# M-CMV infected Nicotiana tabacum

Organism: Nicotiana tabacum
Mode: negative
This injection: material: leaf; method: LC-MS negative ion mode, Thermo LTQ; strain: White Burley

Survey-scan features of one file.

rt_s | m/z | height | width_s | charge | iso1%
251 | 758.7 | 6.7e2 | 8 | - | -
252 | 153.1 | 4.4e3 | 3 | - | -
252 | 801.3 | 4.1e3 | 2 | - | -
252 | 543.2 | 1.2e3 | 3 | - | -
252 | 826.5 | 9.7e2 | 8 | - | -
252 | 421.1 | 9.2e2 | 8 | - | -
252 | 336.2 | 8.1e2 | 5 | - | -
252 | 578.2 | 7.0e2 | 12 | - | -
252 | 323.2 | 5.2e3 | 3 | 1 | 22
252 | 214.9 | 3.1e3 | 2 | - | -
252 | 405.3 | 1.8e3 | 2 | - | -
252 | 871.5 | 1.3e3 | 6 | - | -
252 | 823.4 | 9.6e2 | 3 | 1 | 81
252 | 538.4 | 8.4e2 | 12 | - | -
252 | 841.2 | 7.3e2 | 5 | - | -
252 | 851.5 | 6.9e2 | 6 | - | -
253 | 275.2 | 1.1e3 | 3 | - | -
253 | 577.3 | 8.8e2 | 4 | - | -
253 | 847.5 | 7.5e2 | 4 | - | -
253 | 477.2 | 7.2e2 | 2 | - | -
253 | 725.4 | 7.0e2 | 5 | - | -
253 | 231.0 | 1.8e3 | 3 | - | -
253 | 480.3 | 8.2e2 | 2 | - | -
253 | 392.7 | 7.8e2 | 4 | - | -
253 | 381.1 | 7.8e2 | 10 | - | -
253 | 425.3 | 7.5e2 | 2 | - | -
254 | 427.5 | 2.9e3 | 2 | 1 | 27
254 | 265.0 | 2.1e3 | 2 | - | -
254 | 357.0 | 1.4e3 | 7 | - | -
254 | 271.3 | 1.3e3 | 3 | - | -
254 | 287.0 | 1.2e3 | 3 | - | -
254 | 274.6 | 7.7e2 | 2 | - | -
254 | 599.2 | 7.1e2 | 2 | - | -
254 | 671.5 | 6.7e2 | 4 | - | -
254 | 433.2 | 1.8e3 | 5 | - | -
254 | 467.3 | 1.3e3 | 3 | - | -
254 | 825.5 | 1.1e3 | 5 | - | -
254 | 701.3 | 6.8e2 | 4 | - | -
255 | 250.9 | 2.4e3 | 4 | - | -
255 | 376.3 | 1.2e3 | 3 | - | -
